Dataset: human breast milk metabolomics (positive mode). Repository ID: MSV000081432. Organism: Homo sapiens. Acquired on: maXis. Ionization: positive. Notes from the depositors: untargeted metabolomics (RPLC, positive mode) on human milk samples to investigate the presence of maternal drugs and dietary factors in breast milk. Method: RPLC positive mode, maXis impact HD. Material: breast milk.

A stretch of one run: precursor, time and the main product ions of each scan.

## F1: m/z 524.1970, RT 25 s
strong (>30%): 136.076 165.055 182.082
medium (5-30%): 119.049 123.045 137.079 147.044 166.058 180.051 183.085 184.073

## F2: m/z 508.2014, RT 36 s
strong (>30%): 120.081 166.087
medium (5-30%): 84.042 121.084 131.051 145.051 147.065 149.059 163.062 167.090
weak (<5%): 365.105

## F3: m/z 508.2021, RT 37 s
strong (>30%): 120.081 166.087
medium (5-30%): 79.942 91.041 97.029 98.978 103.054 107.047 111.047 121.086 131.049 132.053 145.048 146.054 151.040 167.091 167.113 168.091 169.093 185.012 185.050 189.032 192.064 198.996 213.026 213.046 213.084 229.008 249.958 261.026 265.141 279.037 281.953 363.687 365.108 467.289

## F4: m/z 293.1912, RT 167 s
strong (>30%): 102.092 123.116 145.050 202.107
medium (5-30%): 81.070 84.080 85.064 91.059 95.085 99.044 101.023 124.119 128.105 146.054 193.138 203.111 204.122 228.123
weak (<5%): 103.095 162.080

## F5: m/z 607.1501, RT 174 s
strong (>30%): 301.073
medium (5-30%): 84.085 98.132 110.075 111.070 137.033 171.115 193.066 199.058 201.125 264.925 279.967 283.029 286.131 299.161 300.169 302.077 303.084 304.163 328.821 329.072 330.102 335.043 338.959 351.049 367.118 368.991 419.229 420.116 450.782 453.932 458.134 475.372 495.239 514.976 564.388

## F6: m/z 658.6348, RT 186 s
strong (>30%): 101.071 110.073 136.076 156.077 182.080 213.088 225.098 243.109 254.162 269.109 344.157 369.188 482.264 499.300 582.337 610.329 611.337
medium (5-30%): 119.051 159.079 183.081 185.095 217.080 244.114 253.178 265.122 284.125 305.114 345.152 360.105 370.194 387.204 457.239 461.157 483.276 572.269 600.735

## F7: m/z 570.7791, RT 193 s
strong (>30%): 110.072 153.103 156.077 203.100 213.086 353.209
medium (5-30%): 84.083 101.074 120.086 129.102 130.050 140.087 141.066 157.101 159.081 183.149 185.091 187.142 197.161 201.109 240.135 243.106 281.879 298.174 309.116 336.682 338.172 371.229 411.236 457.231 457.738 458.268 468.276 469.284 477.202 538.222

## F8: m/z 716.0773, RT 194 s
strong (>30%): 84.081 86.097 102.056 129.102 136.075 171.073 173.130 199.068 201.120 240.133 241.131 257.161 258.150 268.092 276.156 292.167 309.117 337.114 358.679 375.221 387.197 388.207 415.220 466.158 472.287 500.281 501.291 503.317 553.187 601.326 607.292 629.321 630.322 688.362 698.346
medium (5-30%): 213.084

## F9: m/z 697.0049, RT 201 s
strong (>30%): 84.045 86.097 102.055 110.070 116.071 129.069 129.102 130.086 136.074 147.113 157.060 167.081 173.131 189.086 195.115 199.072 200.078 201.123 213.085 216.135 217.083 226.083 231.095 257.156 259.094 292.166 310.177 359.199 387.203 491.288 500.278 540.270 629.328 688.357
medium (5-30%): 310.218 349.672

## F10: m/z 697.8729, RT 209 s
strong (>30%): 119.082 183.150 195.076 211.146 230.114
medium (5-30%): 101.070 110.069 116.035 129.064 129.102 136.079 157.115 169.064 169.134 171.112 181.098 183.179 184.151 185.098 201.118 202.117 205.113 231.116 282.182 283.178 424.721 446.222 467.260 484.790 500.286 539.266 583.321 596.809 640.374 640.878 688.333

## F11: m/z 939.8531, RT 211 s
strong (>30%): 229.155 939.854
medium (5-30%): 86.099 112.089 157.107 183.147 188.148 230.160 271.121 301.112 342.234 440.376 455.174 488.955 531.218 625.859 649.704 686.397 746.062 750.396 750.760 753.356 787.746 816.321 825.784 826.444 828.446 854.140 854.393 854.500 863.475 863.805 874.509 881.520 928.894 935.783

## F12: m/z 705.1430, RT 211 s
strong (>30%): 229.155
medium (5-30%): 102.054 157.109 183.148 230.159
weak (<5%): 199.145 211.144 226.156

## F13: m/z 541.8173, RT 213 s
strong (>30%): 116.071 169.136 197.128 229.100 328.170
medium (5-30%): 104.054 110.070 129.102 130.106 157.097 171.115 180.111 181.096 185.171 201.107 229.155 242.186 270.178 286.141 310.155 310.210 329.216 353.220 381.210 395.260 396.233 404.770 413.256 418.741 428.286 438.308 441.249 442.257 509.328 525.344 527.316

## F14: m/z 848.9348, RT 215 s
strong (>30%): 143.083 161.093 183.149 195.076 205.119 211.146 227.105 230.114 245.113 252.107 254.115 272.124 282.181 308.124 338.136 365.208 413.728 415.255 470.273 572.332 572.830 729.407
medium (5-30%): 110.069 116.073 119.082 228.097 244.129 310.140 328.154 356.146 456.278 566.282 573.335 666.357 730.406 741.394

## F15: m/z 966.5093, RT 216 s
strong (>30%): 211.147 229.155 882.038
medium (5-30%): 83.063 86.096 112.084 159.064 183.150 189.930 204.084 213.157 231.161 240.098 244.128 302.168 341.143 373.188 379.194 386.663 431.289 673.326 680.385 686.699 744.727 751.409 778.418 782.428 856.399 858.445 927.844 933.521 933.858 934.200 934.506 934.850 935.132

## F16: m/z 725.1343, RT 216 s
strong (>30%): 229.155
medium (5-30%): 112.086 157.106 183.148 230.156 231.158 588.348
weak (<5%): 129.102 157.059 184.149 227.102 240.095 325.223

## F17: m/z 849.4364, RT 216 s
strong (>30%): 161.092 183.150 205.120 211.146 226.069 227.102 230.116 245.114 272.123 282.182 308.126 325.193 356.147 365.200 413.732 448.226 572.331 729.405
medium (5-30%): 110.070 136.076 143.083 183.077 197.091 201.129 246.122 252.107 345.173 415.255 421.188 513.798 519.268 529.303 566.315 572.828 730.408 749.868

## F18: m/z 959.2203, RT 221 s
strong (>30%): 286.176
medium (5-30%): 183.150 189.124 211.145 287.179 385.243 858.915
weak (<5%): 858.398

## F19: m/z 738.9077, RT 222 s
strong (>30%): 183.147 211.144 226.117 244.165 340.189
medium (5-30%): 115.088 129.102 136.076 169.133 197.131 198.123 201.120 227.105 228.120 244.128 246.304 261.088 282.217 310.212 322.168 323.173 324.221 341.185 375.175 444.226 451.221 452.208 535.323 584.805 600.274 601.274 682.863 699.352 700.333 717.402 738.904

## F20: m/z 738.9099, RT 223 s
strong (>30%): 183.076 183.152 198.122 211.146 226.117 227.101 244.167 340.185 367.233
medium (5-30%): 70.069 115.089 126.094 138.052 141.103 147.113 168.066 169.136 173.141 185.161 197.130 199.128 212.144 226.154 227.131 268.170 269.125 280.177 339.246 341.218 368.189 514.836 577.315 584.306 600.272 601.258 644.008

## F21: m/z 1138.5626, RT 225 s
strong (>30%): 286.177
medium (5-30%): 86.096 120.082 138.054 181.953 183.148 184.161 186.074 199.151 204.090 211.143 215.059 226.121 233.084 234.178 287.181 302.208 366.140 541.300 548.911 550.146 600.328 601.273 764.379 945.843 948.682 974.590 986.697 996.587 1014.609 1026.465 1029.913 1033.515 1038.005 1067.486 1090.857

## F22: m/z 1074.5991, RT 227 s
strong (>30%): 286.176
medium (5-30%): 183.150 189.124 211.144 287.178 385.243

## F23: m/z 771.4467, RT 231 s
strong (>30%): 263.140
medium (5-30%): 84.046 86.100 129.102 143.119 153.100 155.081 169.134 172.107 181.098 183.150 187.074 216.137 217.131 264.144 268.127 276.162 286.142 286.172 287.189 287.231 353.217 376.216 489.302 505.765 513.760 518.826 524.301 596.860 626.781 626.891 631.876 640.369 640.891 753.444 754.456

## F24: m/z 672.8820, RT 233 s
strong (>30%): 166.088 247.111 263.139
medium (5-30%): 115.086 129.105 132.101 155.119 159.112 167.093 168.091 169.135 180.117 181.139 183.112 183.158 184.131 185.131 190.094 197.128 211.142 216.135 230.082 242.187 264.142 265.148 268.126 294.189 298.085 310.210 339.061 381.204 423.229 470.435 525.344 555.299 670.821

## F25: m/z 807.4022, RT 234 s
strong (>30%): 159.114 183.149 211.145 286.176 287.181
medium (5-30%): 98.059 124.046 126.056 136.079 147.072 169.133 179.119 184.154 187.107 189.122 198.110 203.067 213.154 215.140 241.208 256.132 258.951 285.160 314.145 347.117 383.225 401.210 401.242 428.180 431.163 496.252 515.207 594.328 730.948 750.287 773.367

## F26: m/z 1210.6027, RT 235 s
strong (>30%): 286.175
medium (5-30%): 84.044 107.970 138.055 183.152 183.935 197.127 211.146 254.134 280.127 287.181 303.152 367.143 385.247 389.157 401.238 500.324 611.120 658.817 809.371 952.450 961.441 969.050 991.260 1001.472 1008.956 1009.017 1009.459 1009.498 1009.952 1017.966 1059.189 1059.562 1067.530 1088.574 1210.585

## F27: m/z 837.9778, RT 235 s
strong (>30%): 169.133 171.149 199.144 226.119 244.165 584.305
medium (5-30%): 183.149 197.129 198.124 200.147 211.145 227.104 267.204 282.215 296.198 310.210 312.227 313.228 340.184 395.266 409.284 410.281 422.242 452.213 508.350 584.807 585.307 586.247 600.263 682.359 682.867 696.339 697.339 700.342 738.916 739.413

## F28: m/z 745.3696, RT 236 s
strong (>30%): 211.143 286.175
medium (5-30%): 86.100 102.055 112.084 156.090 175.075 183.150 184.152 189.129 194.117 203.063 215.137 223.138 232.093 253.146 260.085 263.140 275.185 287.180 288.173 292.160 301.114 302.106 366.204 367.238 369.199 369.250 483.183 495.234 527.177 547.268 577.374 692.239 693.299 694.367

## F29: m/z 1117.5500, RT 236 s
strong (>30%): 286.176 287.181
medium (5-30%): 183.148 184.156 185.123 201.121 204.090 211.144 215.138 229.116 231.131 243.055 243.104 249.023 261.124 285.002 288.184 302.107 319.235 357.176 385.242 401.228 411.192 416.148 520.330 572.839 774.854 783.356 808.859 850.361 859.413 868.409 915.913 924.929 961.206 974.458

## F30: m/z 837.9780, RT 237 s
strong (>30%): 169.134 171.149 199.144 226.118 244.166
medium (5-30%): 129.101 170.136 197.129 198.126 200.147 211.145 245.166 282.215 296.195 310.215 312.229 338.211 340.189 341.207 343.238 366.281 395.267 409.280 452.215 480.353 508.347 565.295 584.308 584.808 585.308 600.265 682.374 682.868 699.336 738.909 825.377

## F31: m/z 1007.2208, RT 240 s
strong (>30%): 110.071 136.075 169.135 183.150 187.110 197.131 205.115 211.145 230.113 258.109 280.167 282.183 298.178 325.185 361.202 371.193 408.223 413.724 415.255 426.234 439.251 448.231 467.260 484.274 523.292 572.831 635.352 636.355 667.347 726.390 729.408 740.373 862.481 863.477 929.997 933.508

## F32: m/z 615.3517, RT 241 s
strong (>30%): 169.135 197.129 263.138 264.143 328.167
medium (5-30%): 84.082 101.074 104.053 110.073 113.061 120.087 129.103 152.142 166.113 183.150 185.169 198.127 201.106 202.062 229.102 242.185 258.107 267.188 278.124 286.135 287.157 294.182 310.211 313.191 325.237 341.290 381.218 394.255 399.229 456.290 470.259

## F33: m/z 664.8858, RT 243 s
strong (>30%): 203.122 263.139
medium (5-30%): 129.103 155.118 169.134 197.129 231.119 242.186 264.142 268.130 310.209 328.169 381.213 399.220 438.306 525.338
weak (<5%): 156.119 181.097 509.306

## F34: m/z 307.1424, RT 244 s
strong (>30%): 155.040 173.050 191.059 209.070
medium (5-30%): 123.081 128.987 149.013 154.905 157.043 170.980 184.947 192.065 210.070 227.080 245.049
weak (<5%): 105.065 121.014 135.044 153.060 155.002 159.084 167.025 168.997 174.049 198.089 199.011 200.995 210.107 215.077 243.219 265.095 282.952 289.125 293.106 294.936 301.089

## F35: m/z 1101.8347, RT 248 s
strong (>30%): 138.054 168.065 186.077 204.088 311.080 313.194 333.062 366.141
medium (5-30%): 77.874 84.044 101.068 110.069 126.054 135.065 139.058 144.067 168.099 169.072 200.101 205.128 274.095 306.762 308.278 311.192 315.199 355.039 367.137 407.162 426.264 589.289 598.318 736.073 843.452 855.427 862.474 900.512

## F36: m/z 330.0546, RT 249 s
strong (>30%): 92.051 101.032 102.894 105.033 109.047 127.053 131.048 131.950 132.053 133.058 134.050 149.061 154.064 156.008 156.079 157.067 159.064 173.055 182.157 188.042 188.975 194.023 202.034 202.133 216.027 230.045 234.044 237.089 250.006 251.204 265.012 270.035 275.069 283.012 291.998 306.065

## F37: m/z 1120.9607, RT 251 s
strong (>30%): 86.097 110.070 136.072 169.135 199.181 205.118 211.144 227.177 243.110 252.110 280.164 281.173 298.179 299.177 315.201 341.219 360.192 372.152 408.225 426.232 443.242 444.231 469.273 572.336 572.829 580.321 598.321 599.325 729.413 785.445 785.940 814.956 862.474 863.481 895.981 933.515

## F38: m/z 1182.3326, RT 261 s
strong (>30%): 185.128 197.121 282.180 298.213 299.216 415.259 485.235 1143.655
medium (5-30%): 157.136 168.061 183.111 186.083 204.087 211.141 228.179 280.166 299.175 323.170 372.155 411.296 412.255 412.298 426.231 452.815 578.320 589.371 598.320 645.642 686.895 729.403 863.490 865.510 908.020 988.541 1144.637 1144.694

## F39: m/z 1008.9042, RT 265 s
strong (>30%): 169.099 200.104 215.140
medium (5-30%): 138.055 142.108 168.063 183.149 197.128 200.141 204.089 205.097 211.145 216.144 226.117 268.168 274.090 281.168 282.182 286.181 298.176 299.207 310.217 313.185 367.236 372.150 410.237 411.227 497.326 566.322 608.366 677.384 679.405 761.390 770.416 884.503 925.488

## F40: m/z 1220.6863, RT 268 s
strong (>30%): 138.055 168.067 171.150 186.075 197.125 204.087 366.140
medium (5-30%): 110.069 169.139 172.145 198.120 211.145 243.106 261.126 282.185 297.197 300.170 325.184 354.181 387.209 407.156 426.236 448.229 454.445 552.318 572.315 572.333 572.837 703.913 784.946 862.479 863.479 933.495 1017.588 1143.640 1144.658
